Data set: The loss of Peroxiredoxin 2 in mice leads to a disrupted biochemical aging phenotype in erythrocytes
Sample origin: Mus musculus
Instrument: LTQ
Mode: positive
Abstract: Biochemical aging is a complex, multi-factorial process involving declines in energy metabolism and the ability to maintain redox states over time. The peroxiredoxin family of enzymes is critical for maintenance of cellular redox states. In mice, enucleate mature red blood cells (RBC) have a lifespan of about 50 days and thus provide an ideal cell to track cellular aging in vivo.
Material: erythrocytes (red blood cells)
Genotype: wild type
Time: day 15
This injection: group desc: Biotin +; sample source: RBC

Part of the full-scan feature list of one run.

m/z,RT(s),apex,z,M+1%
399.1,345,1.0e5,1,35
418.5,345,8.4e4,-,-
890.3,345,8.9e4,-,-
440.1,346,2.8e5,1,41
839.6,346,1.4e5,1,59
782.4,347,1.1e6,1,50
439.4,347,8.4e4,-,-
370.1,347,2.7e5,-,-
484.1,348,2.7e6,1,28
740.3,348,3.1e5,1,36
489.4,348,3.1e5,1,38
526.0,348,8.6e4,1,52
868.7,349,1.2e5,-,-
101.2,349,9.2e4,-,-
454.0,349,9.7e4,-,-
130.2,350,8.5e4,-,-
102.2,350,2.7e5,-,-
369.5,350,1.2e5,-,-
411.4,350,1.2e5,-,-
353.3,350,1.1e5,-,-
375.3,350,9.1e4,1,35
370.0,351,5.7e5,1,26
374.0,351,8.4e4,-,-
809.5,352,3.2e5,1,51
830.4,352,3.1e5,1,43
808.5,352,2.5e5,-,-
838.5,352,1.0e5,-,-
860.5,352,9.5e4,1,48
412.0,352,7.6e4,-,-
780.5,352,3.0e5,1,64
181.1,353,9.3e4,-,-
797.1,353,1.4e6,-,-
498.2,353,2.8e5,1,35
391.1,354,2.8e6,1,25
449.9,354,5.2e5,1,27
803.0,354,4.1e5,1,59
413.3,354,3.2e5,1,30
406.7,354,1.8e5,-,-
795.4,354,9.7e4,-,-
405.6,354,8.9e4,-,-
